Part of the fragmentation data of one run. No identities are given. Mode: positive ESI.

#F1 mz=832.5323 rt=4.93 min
BEGIN PEAKS
<mz>407.280</mz><i>0.096</i>
<mz>427.246</mz><i>0.195</i>
<mz>428.248</mz><i>0.047</i>
<mz>429.261</mz><i>1.000</i>
<mz>430.265</mz><i>0.189</i>
<mz>447.271</mz><i>0.039</i>
<mz>628.379</mz><i>0.038</i>
<mz>629.388</mz><i>0.138</i>
<mz>629.890</mz><i>0.118</i>
<mz>630.389</mz><i>0.044</i>
END PEAKS

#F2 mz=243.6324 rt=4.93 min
BEGIN PEAKS
<mz>93.070</mz><i>0.386</i>
<mz>95.085</mz><i>0.341</i>
<mz>105.069</mz><i>0.595</i>
<mz>119.086</mz><i>0.451</i>
<mz>147.117</mz><i>0.343</i>
<mz>159.116</mz><i>0.310</i>
<mz>205.105</mz><i>0.444</i>
<mz>214.111</mz><i>0.446</i>
<mz>223.117</mz><i>1.000</i>
<mz>232.123</mz><i>0.516</i>
END PEAKS

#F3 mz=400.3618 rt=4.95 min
BEGIN PEAKS
<mz>98.097</mz><i>0.024</i>
<mz>126.130</mz><i>0.011</i>
<mz>171.115</mz><i>0.009</i>
<mz>173.131</mz><i>0.009</i>
<mz>197.131</mz><i>0.008</i>
<mz>199.149</mz><i>0.014</i>
<mz>227.184</mz><i>0.008</i>
<mz>351.231</mz><i>0.008</i>
<mz>398.341</mz><i>0.184</i>
<mz>400.358</mz><i>1.000</i>
END PEAKS

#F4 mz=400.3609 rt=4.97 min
BEGIN PEAKS
<mz>79.055</mz><i>0.013</i>
<mz>98.096</mz><i>0.034</i>
<mz>398.342</mz><i>1.000</i>
<mz>400.356</mz><i>0.449</i>
END PEAKS

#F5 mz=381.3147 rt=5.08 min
BEGIN PEAKS
<mz>163.075</mz><i>0.162</i>
<mz>175.113</mz><i>0.152</i>
<mz>188.004</mz><i>0.162</i>
<mz>275.200</mz><i>0.213</i>
<mz>292.229</mz><i>0.245</i>
<mz>319.103</mz><i>0.152</i>
<mz>320.105</mz><i>0.195</i>
<mz>346.276</mz><i>0.485</i>
<mz>347.277</mz><i>0.182</i>
<mz>363.301</mz><i>1.000</i>
END PEAKS

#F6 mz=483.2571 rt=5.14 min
BEGIN PEAKS
<mz>95.088</mz><i>0.046</i>
<mz>103.037</mz><i>0.064</i>
<mz>162.113</mz><i>1.000</i>
<mz>163.111</mz><i>0.099</i>
<mz>173.091</mz><i>0.085</i>
<mz>191.112</mz><i>0.044</i>
<mz>322.144</mz><i>0.111</i>
<mz>335.182</mz><i>0.046</i>
<mz>424.176</mz><i>0.140</i>
<mz>481.260</mz><i>0.046</i>
END PEAKS

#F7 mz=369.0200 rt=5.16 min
BEGIN PEAKS
<mz>183.117</mz><i>0.212</i>
<mz>189.162</mz><i>0.214</i>
<mz>197.133</mz><i>0.338</i>
<mz>225.164</mz><i>0.249</i>
<mz>229.157</mz><i>0.249</i>
<mz>239.175</mz><i>0.214</i>
<mz>245.150</mz><i>0.347</i>
<mz>253.197</mz><i>0.302</i>
<mz>335.234</mz><i>0.404</i>
<mz>353.248</mz><i>1.000</i>
END PEAKS

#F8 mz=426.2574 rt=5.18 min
BEGIN PEAKS
<mz>229.159</mz><i>0.028</i>
<mz>245.153</mz><i>0.038</i>
<mz>335.238</mz><i>0.151</i>
<mz>353.247</mz><i>0.269</i>
<mz>354.253</mz><i>0.076</i>
<mz>355.262</mz><i>0.042</i>
<mz>371.257</mz><i>1.000</i>
<mz>372.260</mz><i>0.303</i>
<mz>373.268</mz><i>0.045</i>
<mz>424.311</mz><i>0.032</i>
END PEAKS

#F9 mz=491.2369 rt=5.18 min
BEGIN PEAKS
<mz>415.228</mz><i>0.068</i>
<mz>427.218</mz><i>0.128</i>
<mz>428.216</mz><i>0.059</i>
<mz>429.268</mz><i>0.099</i>
<mz>445.226</mz><i>1.000</i>
<mz>446.228</mz><i>0.422</i>
<mz>447.231</mz><i>0.096</i>
<mz>463.236</mz><i>0.843</i>
<mz>464.240</mz><i>0.345</i>
<mz>465.253</mz><i>0.086</i>
END PEAKS

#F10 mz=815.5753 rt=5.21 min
BEGIN PEAKS
<mz>337.251</mz><i>0.038</i>
<mz>353.246</mz><i>0.034</i>
<mz>355.263</mz><i>0.964</i>
<mz>356.267</mz><i>0.220</i>
<mz>357.268</mz><i>0.029</i>
<mz>371.258</mz><i>0.150</i>
<mz>372.262</mz><i>0.040</i>
<mz>373.274</mz><i>1.000</i>
<mz>374.276</mz><i>0.239</i>
<mz>391.284</mz><i>0.049</i>
END PEAKS

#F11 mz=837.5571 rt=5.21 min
BEGIN PEAKS
<mz>355.263</mz><i>0.144</i>
<mz>356.266</mz><i>0.041</i>
<mz>373.274</mz><i>0.179</i>
<mz>374.278</mz><i>0.044</i>
<mz>426.321</mz><i>0.073</i>
<mz>429.261</mz><i>0.326</i>
<mz>430.265</mz><i>0.082</i>
<mz>431.277</mz><i>1.000</i>
<mz>432.280</mz><i>0.246</i>
<mz>449.288</mz><i>0.054</i>
END PEAKS

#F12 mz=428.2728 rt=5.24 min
BEGIN PEAKS
<mz>199.146</mz><i>0.029</i>
<mz>213.165</mz><i>0.030</i>
<mz>245.152</mz><i>0.061</i>
<mz>319.240</mz><i>0.031</i>
<mz>337.254</mz><i>0.037</i>
<mz>355.263</mz><i>1.000</i>
<mz>356.266</mz><i>0.244</i>
<mz>357.267</mz><i>0.034</i>
<mz>373.275</mz><i>0.093</i>
<mz>374.279</mz><i>0.028</i>
END PEAKS

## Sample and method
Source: Homo sapiens
MS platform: maXis
Preparation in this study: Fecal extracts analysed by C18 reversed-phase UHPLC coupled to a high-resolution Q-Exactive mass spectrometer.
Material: feces
Clinical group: Crohn's disease
Study: IBD Severity Part 2 Human Samples
MassIVE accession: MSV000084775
